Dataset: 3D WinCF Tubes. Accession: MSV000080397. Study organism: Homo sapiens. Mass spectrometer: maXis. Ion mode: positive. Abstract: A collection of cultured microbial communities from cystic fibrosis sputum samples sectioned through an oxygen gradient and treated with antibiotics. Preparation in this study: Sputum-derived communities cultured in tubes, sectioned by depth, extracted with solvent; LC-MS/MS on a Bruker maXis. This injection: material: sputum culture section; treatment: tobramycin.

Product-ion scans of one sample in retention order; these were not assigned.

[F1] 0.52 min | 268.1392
[82.036 9; 86.094 12; 93.068 5; 95.068 10; 109.048 6; 110.032 17; 119.033 14; 121.063 12; 132.103 5; 136.062 8; 137.044 100; 138.046 6; 139.058 8; 141.065 5; 152.052 6; 163.080 6; 165.104 7; 196.111 6; 211.104 6]

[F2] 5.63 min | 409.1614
[95.083 8; 103.048 7; 127.028 7; 129.104 7; 134.066 7; 155.084 6; 160.987 6; 164.974 11; 199.991 7; 212.914 8; 227.095 7; 260.136 8; 277.135 6; 294.219 6; 301.050 8; 326.860 6; 353.178 5; 374.951 6; 382.266 7; 389.207 7; 407.324 6; 409.159 100]

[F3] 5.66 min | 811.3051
[134.027 8; 151.009 9; 163.049 10; 170.206 9; 207.998 8; 243.148 10; 268.139 8; 340.018 10; 409.051 12; 409.166 19; 412.153 9; 425.064 9; 425.136 100; 426.138 12; 427.143 21; 428.123 8; 457.776 9; 507.309 10; 563.895 11; 569.323 8; 573.771 12; 646.833 9]

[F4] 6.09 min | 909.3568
[192.032 6; 248.816 6; 310.012 6; 322.177 6; 365.949 6; 436.869 8; 437.195 100; 437.263 6; 438.196 47; 439.214 9; 440.833 6; 469.315 8; 491.130 25; 491.240 6; 492.139 13; 495.154 28; 496.154 6; 497.153 32; 498.159 9; 499.164 35; 500.164 8; 529.107 6]

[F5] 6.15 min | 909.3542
[437.192 100; 437.260 4; 438.195 22; 439.199 5; 471.176 6; 490.142 7; 491.139 12; 492.141 7; 495.149 15; 496.153 9; 497.150 12; 499.161 15; 517.190 4]

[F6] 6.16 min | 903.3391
[187.051 14; 339.139 11; 404.909 11; 437.191 25; 456.170 12; 471.171 16; 487.875 11; 489.135 100; 489.250 13; 490.138 58; 490.249 11; 491.129 44; 491.257 11; 492.137 11; 493.277 25; 507.139 11; 508.143 19; 509.150 14; 635.803 11; 648.153 14; 747.155 12; 853.899 11]

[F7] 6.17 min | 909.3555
[176.072 12; 233.163 13; 292.272 14; 312.035 13; 437.193 100; 438.194 46; 439.197 13; 453.676 12; 491.121 17; 493.134 23; 493.350 12; 495.151 27; 495.346 13; 496.148 13; 496.241 15; 498.145 11; 499.160 14; 505.260 12; 508.156 12; 510.134 11; 707.364 13; 819.076 15]

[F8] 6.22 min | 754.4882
[123.075 4; 134.020 7; 184.072 18; 335.153 5; 340.282 5; 437.109 6; 437.194 100; 437.254 4; 438.196 25; 439.200 9; 453.164 4; 563.871 4; 633.995 4; 698.205 4; 707.184 4; 729.170 6]

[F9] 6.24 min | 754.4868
[62.009 6; 100.117 8; 120.079 7; 162.043 7; 184.071 21; 197.003 7; 198.160 8; 268.804 7; 289.783 5; 296.170 7; 300.162 6; 320.260 6; 324.174 8; 335.259 6; 366.908 6; 387.226 8; 437.193 100; 438.195 24; 439.199 14; 468.019 6; 598.906 6; 623.309 6]

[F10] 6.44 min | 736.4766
[71.913 9; 145.098 11; 165.005 11; 177.042 11; 177.121 11; 184.072 24; 185.077 8; 282.279 9; 287.160 9; 328.066 11; 369.196 8; 392.226 9; 403.243 11; 409.301 9; 437.193 100; 437.297 11; 438.197 26; 455.436 9; 503.096 9; 544.759 10; 592.043 10; 725.804 10]

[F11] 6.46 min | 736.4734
[129.100 7; 141.867 7; 146.981 8; 164.005 11; 184.081 7; 218.920 7; 280.112 7; 282.282 8; 322.277 11; 336.986 7; 385.272 8; 391.049 6; 395.365 8; 412.044 6; 437.195 100; 438.197 28; 438.266 6; 439.202 15; 521.293 7; 549.040 7; 597.477 11; 730.384 7]

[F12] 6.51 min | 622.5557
[140.089 9; 194.112 9; 234.836 7; 268.178 9; 282.279 16; 300.282 7; 304.888 7; 322.271 100; 323.279 40; 324.289 8; 331.980 8; 335.150 7; 341.292 8; 398.792 9; 400.994 7; 447.798 7; 461.176 7; 485.301 10; 494.872 8; 509.201 8; 539.916 7; 614.166 10]

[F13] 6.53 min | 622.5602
[98.982 11; 107.051 9; 123.120 12; 190.015 10; 294.827 11; 321.203 9; 322.270 100; 323.268 13; 323.327 9; 384.964 9; 393.112 10; 406.936 11; 424.821 11; 462.108 9; 479.376 10; 492.584 9; 518.493 11; 522.125 10; 523.002 10; 561.972 9; 566.320 9; 591.119 15]

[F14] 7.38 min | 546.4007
[89.056 8; 102.065 10; 104.104 29; 121.061 7; 133.087 10; 146.978 20; 151.146 9; 177.112 9; 209.155 8; 211.132 7; 220.934 7; 247.206 15; 248.205 11; 291.231 12; 329.208 8; 341.302 28; 359.203 8; 399.209 7; 420.766 9; 487.278 100; 488.285 26; 489.273 10]

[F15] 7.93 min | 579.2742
[119.955 7; 133.062 7; 155.079 7; 176.030 7; 184.066 7; 194.109 7; 222.099 7; 256.214 7; 300.916 7; 302.262 8; 313.043 7; 321.238 6; 321.324 7; 371.246 7; 395.348 8; 428.166 11; 439.402 9; 490.133 9; 533.798 6; 555.865 7; 561.267 26; 579.271 100]

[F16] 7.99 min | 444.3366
[86.100 28; 134.112 16; 184.071 68; 184.134 30; 189.030 35; 205.161 21; 254.248 21; 254.816 24; 261.122 24; 264.263 23; 272.985 26; 294.202 22; 301.141 26; 337.195 19; 352.115 25; 362.164 36; 387.112 21; 399.253 23; 402.293 19; 407.337 18; 425.321 19; 444.335 100]

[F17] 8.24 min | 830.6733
[54.995 8; 86.058 8; 86.097 10; 111.115 8; 135.116 8; 184.072 100; 230.086 8; 235.095 8; 238.242 9; 264.269 24; 366.139 8; 383.075 8; 412.234 8; 433.216 8; 454.189 8; 460.161 8; 468.355 8; 558.288 8; 689.643 10; 766.559 8; 770.497 8; 828.672 8]

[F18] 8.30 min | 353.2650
[55.990 13; 96.952 15; 98.982 10; 104.104 14; 124.997 17; 135.118 12; 143.084 11; 169.136 9; 174.071 11; 176.065 13; 184.071 100; 185.082 17; 195.099 8; 198.250 11; 225.126 8; 255.814 5; 256.243 9; 264.037 6; 264.266 20; 265.271 5; 351.373 10]

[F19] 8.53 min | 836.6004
[51.990 14; 152.844 19; 184.072 100; 185.090 14; 186.014 14; 197.187 14; 224.127 16; 245.136 13; 264.299 15; 335.208 13; 410.351 14; 527.105 13; 577.505 25; 588.511 14; 597.477 14; 651.523 15; 655.542 15; 718.511 18; 743.589 13; 780.575 28; 832.546 14; 836.606 16]

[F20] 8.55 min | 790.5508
[111.083 6; 127.117 6; 151.097 7; 179.217 7; 184.072 100; 185.075 9; 186.074 10; 341.304 8; 379.284 6; 495.406 15; 525.850 6; 602.496 9; 603.539 8; 605.552 30; 606.546 16; 607.561 9; 617.510 11; 635.529 7; 649.516 8; 653.553 7; 726.547 7; 788.608 13]

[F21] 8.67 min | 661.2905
[104.108 5; 134.020 4; 215.093 5; 252.294 5; 313.283 5; 326.207 5; 365.189 4; 384.340 5; 385.358 5; 398.359 4; 455.295 5; 552.329 4; 659.286 100; 659.399 5; 661.286 9]

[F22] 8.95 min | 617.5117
[113.127 9; 117.085 11; 117.956 8; 120.961 10; 157.990 9; 185.072 10; 198.084 10; 241.057 8; 252.069 12; 252.265 13; 269.107 12; 279.122 11; 285.263 9; 340.173 9; 441.351 9; 467.448 8; 506.755 9; 533.382 11; 556.462 8; 615.383 10; 615.586 10; 617.512 100]

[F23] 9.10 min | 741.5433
[120.967 19; 164.009 14; 177.112 18; 184.071 49; 185.085 13; 265.252 15; 337.270 14; 416.235 13; 558.484 29; 559.487 15; 560.483 13; 577.524 13; 578.515 20; 599.496 38; 601.521 62; 602.520 23; 603.534 100; 603.589 14; 604.539 42; 682.474 30; 683.487 18; 741.545 17]

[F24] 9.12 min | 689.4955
[82.941 12; 85.981 14; 101.064 13; 184.074 40; 214.115 13; 227.177 12; 267.173 13; 325.271 11; 339.286 10; 353.224 10; 385.222 11; 410.251 11; 435.354 10; 549.488 11; 550.549 11; 566.434 15; 567.442 11; 685.435 17; 685.524 12; 686.454 35; 687.483 49; 689.498 100]

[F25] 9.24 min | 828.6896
[86.093 10; 114.901 6; 155.008 6; 166.063 6; 166.099 6; 184.072 100; 185.072 8; 186.085 5; 211.207 7; 215.122 6; 264.266 14; 279.234 5; 282.277 5; 531.349 6; 544.250 5; 551.502 5; 630.614 5; 641.510 6; 648.625 8; 649.517 5; 687.610 5; 810.685 6]

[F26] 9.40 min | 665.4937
[102.092 15; 123.115 17; 253.115 14; 264.268 40; 265.272 19; 284.159 15; 315.277 15; 353.230 29; 354.223 22; 495.265 29; 496.267 15; 502.512 15; 509.398 14; 525.418 18; 551.325 31; 552.330 25; 607.401 16; 617.625 15; 628.600 15; 662.468 18; 663.477 30; 665.495 100]

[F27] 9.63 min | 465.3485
[53.937 14; 94.063 10; 135.095 12; 182.077 10; 184.888 13; 312.042 10; 324.318 10; 326.306 14; 327.312 10; 368.351 26; 377.294 100; 377.365 10; 378.298 41; 379.303 13; 394.138 10; 405.288 35; 406.294 28; 423.304 43; 424.311 10; 424.326 16; 441.341 14; 449.217 11]

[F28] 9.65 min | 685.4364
[133.084 9; 145.947 9; 155.104 7; 171.156 10; 184.070 11; 201.132 7; 227.124 8; 259.215 8; 269.178 26; 317.211 10; 339.286 20; 341.299 10; 415.234 10; 493.390 18; 494.381 22; 521.333 8; 533.433 8; 552.337 8; 553.345 9; 555.337 8; 683.448 14; 685.436 100]

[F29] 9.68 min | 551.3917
[102.063 11; 132.099 10; 133.085 10; 163.115 9; 177.113 20; 211.088 9; 252.269 15; 264.266 100; 265.272 12; 282.278 33; 283.181 9; 349.233 9; 504.516 11; 534.526 29; 535.535 9; 536.533 10; 537.495 9; 548.431 11; 549.259 11; 549.385 17; 549.418 17; 551.388 59]

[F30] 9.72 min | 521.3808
[95.080 9; 103.056 8; 147.075 10; 193.100 12; 206.138 9; 209.083 12; 210.122 14; 235.223 9; 239.154 9; 264.910 9; 265.141 9; 270.321 10; 313.283 9; 364.255 11; 368.402 8; 393.352 9; 406.030 11; 420.305 11; 476.401 12; 478.367 11; 519.353 11; 521.381 100]

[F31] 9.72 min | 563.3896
[83.082 11; 109.099 13; 138.087 12; 173.154 12; 184.097 10; 250.254 17; 251.125 16; 254.245 11; 264.278 21; 281.341 10; 310.318 30; 327.336 12; 381.050 11; 394.414 11; 407.337 11; 425.395 31; 426.410 12; 456.378 11; 560.469 16; 561.343 13; 561.379 22; 563.388 100]

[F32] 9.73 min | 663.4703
[87.042 54; 118.096 19; 261.225 22; 264.269 38; 280.269 20; 282.299 19; 283.289 19; 287.129 20; 303.276 20; 351.218 22; 385.222 21; 440.209 19; 495.270 50; 520.507 28; 545.812 23; 552.326 26; 621.308 33; 660.630 29; 661.396 22; 661.465 62; 661.655 35; 663.476 100]

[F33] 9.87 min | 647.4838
[58.910 11; 173.118 11; 197.118 11; 199.138 12; 201.070 11; 243.173 16; 250.261 13; 253.270 16; 264.268 100; 265.271 30; 282.276 23; 283.265 11; 322.341 12; 431.026 12; 541.423 12; 559.505 11; 585.391 12; 630.626 11; 632.645 11; 645.472 56; 645.551 17; 647.481 59]

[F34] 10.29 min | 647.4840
[103.072 7; 129.093 7; 155.114 7; 169.884 7; 227.266 7; 253.273 7; 264.267 33; 279.238 6; 282.280 11; 314.325 8; 333.217 6; 335.217 10; 391.251 10; 573.976 8; 574.410 7; 582.624 6; 628.602 6; 644.448 7; 644.517 8; 645.466 21; 645.535 9; 647.486 100]

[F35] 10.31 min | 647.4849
[99.119 8; 101.058 7; 109.106 6; 125.095 7; 232.069 7; 252.268 11; 264.269 34; 282.278 13; 291.118 7; 309.201 9; 313.272 7; 319.186 7; 335.219 15; 355.300 7; 378.997 7; 391.252 9; 644.502 7; 644.539 20; 644.610 9; 645.470 36; 645.651 7; 647.487 100]

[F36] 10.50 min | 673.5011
[67.065 11; 95.082 12; 119.083 19; 120.086 12; 124.083 13; 129.071 12; 133.081 11; 157.119 11; 233.154 12; 242.164 11; 311.316 16; 328.012 11; 333.184 13; 333.194 12; 335.219 25; 336.232 11; 402.373 11; 482.297 11; 519.355 12; 670.475 16; 671.482 27; 673.500 100]

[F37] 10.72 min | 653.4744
[89.060 17; 144.073 16; 168.145 14; 177.114 17; 203.181 14; 245.233 17; 253.272 14; 263.250 13; 264.268 33; 265.297 16; 277.266 16; 282.284 21; 310.279 12; 338.230 16; 389.272 14; 557.134 13; 586.413 13; 592.494 14; 616.743 14; 650.511 34; 651.520 21; 653.474 100]

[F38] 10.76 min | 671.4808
[80.945 27; 97.096 24; 100.916 24; 111.075 22; 123.082 24; 125.097 21; 133.103 23; 138.091 21; 160.130 21; 177.057 24; 194.106 21; 265.291 27; 294.208 23; 330.160 34; 333.197 44; 339.281 22; 577.512 24; 592.340 22; 615.498 21; 616.497 28; 669.473 25; 671.484 100]

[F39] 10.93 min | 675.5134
[121.094 16; 156.180 15; 157.126 15; 173.089 14; 214.044 17; 217.124 14; 264.268 16; 301.211 14; 310.131 14; 326.275 14; 333.202 16; 336.264 14; 341.304 20; 460.267 14; 544.039 15; 605.466 15; 615.505 35; 616.508 13; 643.480 14; 672.491 18; 673.496 61; 675.521 100]

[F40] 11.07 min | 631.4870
[90.976 12; 101.065 9; 133.085 9; 175.142 9; 216.924 8; 243.216 9; 252.173 9; 303.217 9; 313.275 7; 319.164 7; 319.223 10; 337.201 8; 339.282 9; 345.191 8; 349.229 7; 376.253 9; 462.401 7; 583.554 8; 591.451 10; 618.577 8; 629.467 32; 631.489 100]

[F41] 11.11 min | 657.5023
[99.077 17; 144.075 25; 215.154 14; 264.272 15; 281.184 14; 282.282 15; 301.289 13; 309.134 14; 313.272 12; 315.185 12; 337.234 14; 337.284 14; 341.314 15; 375.244 13; 383.292 15; 443.245 15; 532.904 15; 588.543 38; 589.523 20; 641.485 13; 655.500 100; 657.501 56]

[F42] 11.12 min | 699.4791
[87.044 13; 89.056 12; 95.087 11; 97.104 15; 109.110 14; 117.087 20; 119.081 11; 154.189 11; 184.071 100; 203.128 12; 216.922 12; 246.813 11; 267.271 16; 273.205 11; 311.292 20; 311.333 11; 339.289 12; 419.181 13; 631.486 56; 632.498 13; 695.626 14; 697.499 21]

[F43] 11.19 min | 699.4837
[81.043 13; 81.065 16; 87.044 17; 109.096 15; 120.090 17; 161.129 13; 177.109 29; 184.073 100; 251.045 13; 313.273 15; 351.251 12; 363.175 24; 444.226 14; 535.437 12; 598.529 12; 629.475 21; 631.487 62; 631.547 15; 631.607 13; 632.496 35; 681.339 14; 697.508 19]

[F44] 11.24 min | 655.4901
[107.080 10; 158.885 10; 180.138 9; 219.176 9; 221.220 12; 243.213 11; 262.260 9; 277.209 8; 283.255 9; 284.119 9; 297.286 9; 319.219 9; 321.103 8; 339.288 10; 341.225 10; 375.236 9; 580.864 9; 588.530 21; 589.530 8; 590.537 10; 653.467 20; 655.489 100]

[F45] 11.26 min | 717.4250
[87.046 13; 121.097 15; 166.102 15; 184.071 59; 193.159 17; 213.223 15; 331.217 15; 339.334 14; 351.224 12; 364.179 17; 497.279 100; 498.280 47; 538.299 13; 573.467 14; 576.498 15; 577.516 23; 577.664 15; 578.525 26; 588.538 19; 646.558 17; 656.494 20; 717.419 43]

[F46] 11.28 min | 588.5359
[95.083 12; 161.131 11; 189.071 9; 210.148 10; 266.271 10; 283.265 16; 288.121 10; 291.233 12; 297.279 12; 309.271 12; 335.259 9; 370.913 13; 393.207 10; 425.395 11; 451.241 11; 451.380 9; 460.387 10; 475.892 11; 501.359 9; 585.622 13; 586.582 10; 588.541 100]

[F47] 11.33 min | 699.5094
[104.057 12; 119.101 11; 120.086 12; 151.083 12; 184.071 100; 184.104 12; 205.103 11; 211.198 13; 223.155 10; 279.238 13; 283.260 12; 311.291 15; 359.200 12; 536.443 11; 599.495 10; 629.476 38; 630.481 18; 631.485 11; 642.512 11; 696.615 20; 697.498 11; 699.516 43]

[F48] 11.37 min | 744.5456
[81.064 18; 111.114 20; 123.111 22; 154.927 23; 164.005 21; 169.086 20; 184.067 41; 197.197 19; 245.178 21; 306.283 21; 313.214 18; 342.304 19; 367.321 17; 559.506 18; 603.530 89; 604.532 100; 615.485 17; 616.583 28; 675.507 22; 676.503 18; 677.509 17; 741.572 18]

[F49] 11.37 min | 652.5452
[90.978 40; 107.080 45; 111.112 42; 118.091 47; 131.103 45; 175.157 40; 179.139 42; 185.116 43; 193.151 42; 211.142 42; 252.264 45; 264.181 47; 264.272 65; 265.271 43; 277.213 100; 313.265 45; 318.201 40; 339.279 71; 355.294 69; 588.528 47; 615.621 40; 649.505 51]

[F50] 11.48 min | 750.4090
[87.044 12; 95.084 14; 117.088 14; 164.005 18; 178.118 13; 184.067 13; 203.139 15; 270.240 12; 301.162 11; 307.288 12; 363.739 13; 447.188 14; 468.402 12; 497.273 13; 615.485 23; 619.353 26; 709.379 100; 710.386 45; 710.589 12; 711.383 60; 712.379 46; 746.580 11]

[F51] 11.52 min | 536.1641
[85.032 11; 147.064 26; 149.043 41; 167.052 25; 207.024 10; 221.083 19; 225.040 13; 239.094 12; 262.251 25; 278.249 14; 281.051 46; 282.045 11; 282.280 50; 299.061 100; 299.301 12; 300.061 28; 301.065 17; 344.974 31; 345.982 18; 359.028 18; 415.034 25; 416.037 17]

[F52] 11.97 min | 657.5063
[93.067 15; 98.102 9; 105.068 9; 145.103 9; 161.110 8; 163.153 8; 205.115 8; 244.213 10; 262.222 17; 319.221 34; 319.279 8; 321.231 8; 341.303 15; 375.247 12; 461.206 8; 601.518 16; 602.518 14; 641.513 8; 643.531 9; 644.177 8; 655.491 11; 657.507 100]

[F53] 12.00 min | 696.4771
[123.122 19; 130.051 17; 133.088 16; 184.067 15; 341.201 15; 341.315 16; 369.346 15; 386.222 15; 419.239 24; 427.226 17; 511.259 41; 512.263 22; 567.325 85; 568.330 58; 589.449 17; 623.389 100; 624.391 46; 625.389 16; 631.474 16; 639.484 21; 645.367 16; 694.625 18]

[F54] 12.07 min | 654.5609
[81.066 22; 107.082 20; 127.108 20; 130.084 19; 137.131 26; 153.199 19; 202.125 19; 261.221 27; 265.268 22; 273.097 20; 305.242 22; 318.217 24; 335.255 100; 337.264 18; 339.290 59; 341.304 48; 401.275 43; 462.381 20; 521.507 22; 611.540 27; 617.527 30; 618.524 23]

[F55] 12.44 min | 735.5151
[102.069 21; 131.091 15; 184.072 100; 185.076 18; 200.093 10; 205.052 10; 249.130 10; 322.305 9; 393.337 11; 425.226 12; 437.293 12; 439.224 9; 561.519 10; 591.520 11; 597.486 13; 667.529 37; 668.522 17; 671.571 14; 672.071 10; 696.264 10; 731.553 10; 733.621 13]

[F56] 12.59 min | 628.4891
[111.115 11; 115.074 17; 121.099 11; 125.111 12; 166.110 13; 183.167 12; 211.236 10; 212.028 11; 231.080 10; 255.286 10; 271.185 11; 313.272 18; 337.257 10; 345.085 13; 361.208 10; 399.210 12; 415.259 14; 560.501 100; 561.502 21; 612.547 11; 626.451 13; 626.519 10]

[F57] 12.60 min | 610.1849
[147.063 14; 149.042 16; 167.054 17; 221.084 45; 226.042 10; 239.095 42; 240.097 10; 266.999 23; 268.001 8; 281.050 14; 282.315 8; 285.010 39; 286.013 11; 299.063 33; 300.063 16; 344.978 14; 355.070 100; 356.070 29; 357.067 23; 400.986 9; 415.037 8; 418.999 14]

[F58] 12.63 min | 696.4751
[205.107 8; 254.052 7; 310.279 8; 324.826 8; 379.202 10; 386.753 9; 398.388 8; 417.259 7; 490.188 7; 506.335 8; 553.699 7; 560.501 100; 560.639 8; 561.505 45; 561.619 8; 562.494 14; 627.486 7; 632.565 7; 639.488 10; 640.508 7; 692.561 7; 694.634 22]

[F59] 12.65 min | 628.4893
[95.089 4; 117.086 4; 157.154 5; 263.240 4; 313.270 8; 313.297 4; 337.270 4; 369.033 5; 491.897 4; 558.242 4; 560.503 100; 560.576 7; 560.625 4; 561.505 45; 561.624 5; 562.505 10; 626.577 6; 626.607 4]

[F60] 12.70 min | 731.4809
[90.057 14; 157.124 15; 158.960 13; 184.072 100; 185.074 16; 190.113 18; 233.020 16; 242.280 17; 313.275 14; 321.188 12; 471.227 14; 553.000 16; 560.495 23; 584.034 18; 589.547 13; 661.522 19; 663.494 41; 664.497 36; 674.596 14; 726.572 14; 727.636 13; 729.535 12]

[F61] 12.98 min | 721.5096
[83.080 5; 87.040 6; 184.073 6; 205.105 4; 267.275 4; 465.346 4; 542.484 5; 551.331 17; 552.343 6; 553.336 4; 577.503 8; 591.501 5; 592.506 5; 607.388 17; 608.399 5; 608.472 5; 663.451 13; 685.435 100; 686.442 8; 721.516 7]

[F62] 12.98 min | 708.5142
[184.072 5; 439.204 15; 495.268 45; 495.322 5; 496.271 8; 551.331 74; 552.333 28; 553.339 7; 607.393 100; 608.397 44; 609.400 6; 610.406 4; 663.455 72; 664.457 32; 665.461 16]

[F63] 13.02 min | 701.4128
[80.943 11; 98.917 9; 117.094 11; 151.144 9; 184.072 100; 185.078 8; 200.958 8; 215.175 9; 226.968 8; 232.900 10; 268.997 8; 287.194 8; 337.214 8; 342.304 7; 368.766 9; 495.255 8; 538.344 8; 551.328 20; 657.211 9; 685.435 7; 699.677 10; 701.408 22]

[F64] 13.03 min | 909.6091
[97.062 9; 124.084 44; 145.084 9; 173.152 11; 215.120 9; 215.161 10; 242.288 8; 245.097 18; 246.124 11; 247.089 19; 247.167 100; 249.108 13; 249.153 12; 298.996 9; 364.928 8; 484.379 10; 501.312 8; 570.379 10; 685.427 15; 778.446 9; 809.623 8; 838.509 8]

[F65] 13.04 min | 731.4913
[60.923 5; 87.043 6; 158.961 4; 161.081 5; 164.120 6; 184.073 32; 287.261 5; 296.283 4; 312.039 5; 371.220 7; 389.224 6; 452.700 6; 495.391 4; 607.408 4; 608.389 6; 617.490 4; 617.529 5; 685.436 12; 686.439 100; 687.443 78; 688.446 24; 689.447 6]

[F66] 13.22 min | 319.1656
[81.048 11; 107.060 10; 123.049 12; 132.066 12; 145.072 18; 177.113 10; 200.123 12; 201.109 15; 203.130 14; 213.111 75; 214.091 11; 214.114 21; 222.085 11; 223.105 13; 236.109 15; 237.112 14; 262.124 15; 278.141 20; 279.140 14; 280.129 12; 302.010 12; 319.166 100]
